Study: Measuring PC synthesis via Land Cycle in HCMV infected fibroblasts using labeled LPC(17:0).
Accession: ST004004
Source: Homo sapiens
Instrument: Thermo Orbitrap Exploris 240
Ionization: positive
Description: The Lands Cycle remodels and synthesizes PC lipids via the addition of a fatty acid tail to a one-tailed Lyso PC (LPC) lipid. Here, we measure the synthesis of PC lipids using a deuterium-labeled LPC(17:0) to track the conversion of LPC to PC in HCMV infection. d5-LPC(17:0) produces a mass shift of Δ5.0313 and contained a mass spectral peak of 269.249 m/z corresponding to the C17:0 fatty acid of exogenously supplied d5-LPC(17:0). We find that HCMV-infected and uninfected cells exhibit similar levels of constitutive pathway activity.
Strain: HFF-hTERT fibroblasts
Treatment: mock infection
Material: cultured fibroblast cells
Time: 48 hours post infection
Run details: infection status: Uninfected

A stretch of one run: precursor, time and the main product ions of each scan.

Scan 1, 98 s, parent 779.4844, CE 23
#m/z	relative abundance (%)
254.8247	69
256.8217	36
428.6992	44
430.6975	97
432.6939	57
488.6554	96
490.6520	37
546.6129	100
548.6123	57
683.7305	36

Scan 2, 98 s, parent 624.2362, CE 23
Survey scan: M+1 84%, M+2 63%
#m/z	relative abundance (%)
65.9638	69
97.0554	71
152.0933	70
173.8562	73
239.0943	90
379.6724	73
577.9084	100
578.8125	74
578.9129	81
610.6046	83

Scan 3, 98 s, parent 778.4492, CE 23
#m/z	relative abundance (%)
254.8230	31
370.7409	34
372.7377	32
428.7001	79
430.6966	100
486.6592	49
488.6547	73
544.6156	41
546.6134	79
604.5712	36

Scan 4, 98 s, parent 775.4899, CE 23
#m/z	relative abundance (%)
84.9280	60
144.0223	67
191.0295	83
233.9882	62
239.2392	66
284.1541	63
341.8343	63
486.6612	100
644.5214	65

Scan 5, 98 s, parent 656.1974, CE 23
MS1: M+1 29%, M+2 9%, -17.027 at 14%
#m/z	relative abundance (%)
70.9677	92
81.8888	70
213.9071	100
274.9349	80
291.9582	82
414.3619	95
415.8524	84
468.2367	78
606.5109	85

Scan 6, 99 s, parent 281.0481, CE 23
#m/z	relative abundance (%)
281.0499	12
281.0996	100
281.1352	62
281.1733	12
281.1929	8

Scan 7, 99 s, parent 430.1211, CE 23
#m/z	relative abundance (%)
77.8854	2
80.9479	6
184.0462	2
196.8648	2
198.8622	3
254.8242	4
256.8212	5
360.0286	8
386.0959	9
430.1212	100

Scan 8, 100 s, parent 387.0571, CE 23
#m/z	relative abundance (%)
88.0757	5
122.1094	3
123.1171	3
166.8996	3
170.1539	3
333.3066	3
387.0574	100

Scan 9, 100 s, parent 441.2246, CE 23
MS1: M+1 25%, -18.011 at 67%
#m/z	relative abundance (%)
75.1091	2
110.9483	3
209.9095	2
426.9489	24
441.2247	100

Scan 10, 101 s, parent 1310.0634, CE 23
#m/z	relative abundance (%)
778.4439	7
780.4461	35
782.4413	94
784.4388	100
786.4356	42
788.4330	9
951.0931	6
958.3169	14
960.3160	16
962.3146	8

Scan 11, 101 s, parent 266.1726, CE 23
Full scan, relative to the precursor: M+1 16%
#m/z	relative abundance (%)
115.1165	1
246.1458	1
266.1725	100

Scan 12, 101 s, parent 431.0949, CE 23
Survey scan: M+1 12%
#m/z	relative abundance (%)
80.9479	4
196.8650	2
256.8200	3
274.0983	13
361.0270	5
431.0940	100

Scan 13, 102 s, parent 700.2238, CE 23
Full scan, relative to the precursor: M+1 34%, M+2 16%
#m/z	relative abundance (%)
84.6916	80
98.3244	75
113.7707	77
118.6782	70
119.7269	75
145.3846	81
157.6607	78
279.4466	90
496.1227	77
647.1525	100

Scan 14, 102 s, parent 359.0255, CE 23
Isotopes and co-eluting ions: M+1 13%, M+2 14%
#m/z	relative abundance (%)
64.9900	9
69.8885	8
138.0967	7
179.7810	9
223.1712	8
304.9108	8
326.0173	8
328.6894	8
359.0259	100

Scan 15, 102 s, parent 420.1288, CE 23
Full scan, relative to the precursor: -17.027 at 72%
#m/z	relative abundance (%)
56.4325	85
149.9123	92
196.5112	100
201.5086	88
221.9709	100

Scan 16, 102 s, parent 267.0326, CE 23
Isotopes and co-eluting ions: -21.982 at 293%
#m/z	relative abundance (%)
83.0306	68
83.0488	63
101.0595	76
107.0490	100
152.9075	59
157.8847	67
209.0780	85

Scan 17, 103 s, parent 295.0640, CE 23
#m/z	relative abundance (%)
73.0634	18
114.0646	17
145.0055	18
172.8276	18
192.9313	16
202.0887	33
295.0626	100

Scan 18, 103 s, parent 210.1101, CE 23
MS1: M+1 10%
#m/z	relative abundance (%)
210.1100	100

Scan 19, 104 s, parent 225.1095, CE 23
#m/z	relative abundance (%)
76.8893	3
98.8648	3
101.0329	3
105.1245	3
123.0804	5
141.8573	3
150.0655	6
207.1008	3
225.1100	100

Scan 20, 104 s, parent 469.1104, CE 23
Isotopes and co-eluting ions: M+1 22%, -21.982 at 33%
#m/z	relative abundance (%)
123.1537	1
123.8718	1
158.8132	1
237.0751	1
295.9645	1
350.1678	1
398.2067	1
412.9320	1
469.1103	100

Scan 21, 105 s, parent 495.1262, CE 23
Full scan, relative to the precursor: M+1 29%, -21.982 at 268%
#m/z	relative abundance (%)
495.1259	100
495.3427	1

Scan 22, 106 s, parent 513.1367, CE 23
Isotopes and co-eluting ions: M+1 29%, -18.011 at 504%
#m/z	relative abundance (%)
90.8793	2
194.9587	2
215.9931	2
298.9320	3
332.3478	2
424.9538	6
438.9674	3
456.9792	2
470.9036	7
513.1376	100

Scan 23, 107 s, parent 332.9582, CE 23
#m/z	relative abundance (%)
55.9489	1
273.1101	3
276.9860	11
291.0018	21
294.9975	2
302.0339	1
305.1534	1
309.0114	2
318.9421	8
332.9581	100

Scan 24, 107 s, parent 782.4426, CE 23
#m/z	relative abundance (%)
372.7375	31
430.6964	83
432.6934	100
488.6546	37
490.6521	94
546.6135	37
548.6104	76
550.6085	46
606.5675	31
608.5663	31

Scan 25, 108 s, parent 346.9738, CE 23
#m/z	relative abundance (%)
193.9578	2
262.9708	2
272.9905	2
276.9867	2
291.0020	29
304.9971	3
305.0176	33
309.0123	4
332.9581	9
346.9736	100

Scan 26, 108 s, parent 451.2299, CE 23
#m/z	relative abundance (%)
183.0627	10
418.2326	16
451.2293	100

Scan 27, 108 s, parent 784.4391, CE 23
#m/z	relative abundance (%)
256.8216	27
374.7366	28
430.6959	42
432.6938	100
434.6897	67
490.6518	62
548.6111	43
550.6075	77
552.6059	28
608.5661	38

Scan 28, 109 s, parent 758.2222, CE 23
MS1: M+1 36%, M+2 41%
#m/z	relative abundance (%)
221.0849	16
225.0434	15
239.0953	18
281.0512	35
299.0618	100
355.0702	37
359.0284	38
415.0370	46
429.0888	68
503.1076	64

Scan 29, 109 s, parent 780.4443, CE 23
#m/z	relative abundance (%)
254.8241	26
372.7386	23
428.7001	41
430.6962	100
432.6931	55
488.6565	71
490.6526	49
546.6144	67
548.6097	59
606.5699	24

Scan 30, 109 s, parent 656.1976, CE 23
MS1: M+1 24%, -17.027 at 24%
#m/z	relative abundance (%)
173.9763	79
191.0290	100
549.6724	96
600.8920	91
631.5568	99

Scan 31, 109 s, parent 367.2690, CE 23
#m/z	relative abundance (%)
117.0915	12
136.0758	32
160.0427	100
186.0582	35
208.0969	17
217.0647	17
232.0633	12
321.1269	21
334.9557	56
335.1062	52

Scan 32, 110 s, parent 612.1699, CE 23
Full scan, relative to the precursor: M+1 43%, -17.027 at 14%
#m/z	relative abundance (%)
80.1126	12
145.9460	12
295.3270	11
299.0594	11
301.0572	11
355.0686	66
356.0703	35
357.0675	100
417.0342	18
585.4119	12

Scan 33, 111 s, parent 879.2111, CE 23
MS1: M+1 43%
#m/z	relative abundance (%)
132.9868	57
181.8160	62
255.7193	57
451.1013	100
623.7188	55
666.4693	70
740.6031	54
757.5422	57
761.1603	57
812.0660	53

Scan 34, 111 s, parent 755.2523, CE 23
#m/z	relative abundance (%)
118.9293	26
157.0204	28
419.6571	28
462.4837	30
528.4106	29
639.1102	100
676.0421	32
702.0891	27

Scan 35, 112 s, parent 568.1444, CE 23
#m/z	relative abundance (%)
154.5906	88
179.3146	90
298.6090	94
328.6154	83
334.8246	95
339.9434	100
382.4937	90

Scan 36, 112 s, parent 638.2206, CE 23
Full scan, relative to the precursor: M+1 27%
#m/z	relative abundance (%)
88.0344	80
101.8522	77
167.2180	87
580.7558	100

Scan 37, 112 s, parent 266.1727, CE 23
#m/z	relative abundance (%)
61.9138	1
62.9817	1
95.9281	1
139.1015	1
184.1368	1
234.1488	1
266.1725	100

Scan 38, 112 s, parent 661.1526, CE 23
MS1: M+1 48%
#m/z	relative abundance (%)
80.9641	1
215.0314	2
220.2431	1
237.0760	7
253.1611	1
287.9830	1
429.1203	2
552.9023	1
643.1199	2
661.1522	100

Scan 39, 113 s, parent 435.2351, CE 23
#m/z	relative abundance (%)
75.0336	2
318.9423	2
435.2353	100

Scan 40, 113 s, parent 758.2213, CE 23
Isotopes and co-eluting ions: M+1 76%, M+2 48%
#m/z	relative abundance (%)
193.0494	100
299.0615	68
300.0623	27
301.0602	25
385.0929	24
429.0884	32
431.0881	41
505.1053	48
577.1359	40
725.1525	28

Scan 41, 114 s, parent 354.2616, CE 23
#m/z	relative abundance (%)
73.0467	2
76.0818	1
84.0986	1
91.0572	3
139.1178	1
207.0649	4
261.0222	1
285.0090	7
336.2129	1
354.2614	100

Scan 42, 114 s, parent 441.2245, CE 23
#m/z	relative abundance (%)
135.9462	2
262.8628	2
281.7815	2
307.1629	2
308.6629	2
372.3307	2
393.3998	2
408.9438	3
426.9489	16
441.2240	100

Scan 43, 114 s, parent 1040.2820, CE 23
#m/z	relative abundance (%)
193.0495	66
237.0758	94
385.0928	50
429.1182	100
577.1345	35
621.1597	60
665.1855	22
769.1786	46
813.2015	83
1005.2440	90

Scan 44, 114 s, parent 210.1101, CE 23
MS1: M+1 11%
#m/z	relative abundance (%)
210.1099	100
210.1850	1

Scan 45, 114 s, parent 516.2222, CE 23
#m/z	relative abundance (%)
102.8785	13
361.7244	14
401.2118	14
455.7199	13
473.8952	13
484.9176	100
498.9355	20
516.2219	17

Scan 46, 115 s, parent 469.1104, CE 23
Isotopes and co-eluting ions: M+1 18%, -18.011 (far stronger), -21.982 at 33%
#m/z	relative abundance (%)
114.0546	1
222.0734	1
410.0950	2
426.9487	1
469.1102	100

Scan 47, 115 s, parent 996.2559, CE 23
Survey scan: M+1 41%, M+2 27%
#m/z	relative abundance (%)
193.0497	100
203.0853	22
237.0758	70
385.0918	84
429.1186	47
577.1332	65
621.1605	44
769.1766	60
813.2031	32
961.2175	75

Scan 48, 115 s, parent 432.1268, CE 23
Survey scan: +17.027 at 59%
#m/z	relative abundance (%)
80.9479	2
132.1107	2
387.0972	2
388.0999	8
432.1272	100

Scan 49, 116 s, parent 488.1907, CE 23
#m/z	relative abundance (%)
254.8236	98
256.8211	72
378.1028	44
456.8895	100

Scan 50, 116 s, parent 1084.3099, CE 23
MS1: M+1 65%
#m/z	relative abundance (%)
191.0293	20
193.0501	27
237.0757	100
429.1187	73
621.1597	72
665.1813	21
813.2031	33
857.2279	38
1005.2498	46
1049.2758	72

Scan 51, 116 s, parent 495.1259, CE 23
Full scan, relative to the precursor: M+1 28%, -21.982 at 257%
#m/z	relative abundance (%)
495.1260	100

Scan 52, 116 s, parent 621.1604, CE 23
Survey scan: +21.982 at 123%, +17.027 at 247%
#m/z	relative abundance (%)
108.0658	1
149.0233	3
193.0496	11
207.1027	1
237.0761	3
564.8948	1
577.1337	12
593.9164	1
621.1596	100

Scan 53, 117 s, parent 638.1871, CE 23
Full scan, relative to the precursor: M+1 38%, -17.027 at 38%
#m/z	relative abundance (%)
81.9900	4
84.0617	4
200.9845	4
367.2588	5
447.3665	4
522.5853	5
545.2265	5
591.8376	6
591.9265	7
621.1600	100

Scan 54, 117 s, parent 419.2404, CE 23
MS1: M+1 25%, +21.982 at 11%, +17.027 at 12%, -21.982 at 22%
#m/z	relative abundance (%)
419.2404	100

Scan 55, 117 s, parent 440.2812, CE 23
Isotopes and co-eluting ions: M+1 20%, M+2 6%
#m/z	relative abundance (%)
149.0600	3
311.1297	100
425.9516	8
426.9501	4
440.2818	14

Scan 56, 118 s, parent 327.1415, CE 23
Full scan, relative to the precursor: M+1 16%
#m/z	relative abundance (%)
271.0789	2
327.1414	100

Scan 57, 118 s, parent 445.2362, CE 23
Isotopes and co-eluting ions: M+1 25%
#m/z	relative abundance (%)
359.0292	1
445.2368	100

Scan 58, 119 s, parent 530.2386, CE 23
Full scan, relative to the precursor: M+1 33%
#m/z	relative abundance (%)
68.1444	12
89.7669	11
101.5820	12
154.7806	11
161.4950	10
167.5268	13
193.7594	10
194.6921	11
498.9341	100

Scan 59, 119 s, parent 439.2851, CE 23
#m/z	relative abundance (%)
219.1737	3
310.1333	100
311.1295	26
406.9394	4
424.9507	64
425.9510	16
439.2858	20

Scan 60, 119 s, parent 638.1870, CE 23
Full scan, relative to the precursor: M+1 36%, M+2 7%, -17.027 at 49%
#m/z	relative abundance (%)
88.8822	6
93.0968	6
102.9356	6
103.9931	7
327.7185	7
349.1237	7
578.7674	7
592.9226	9
621.1595	8
622.1639	100
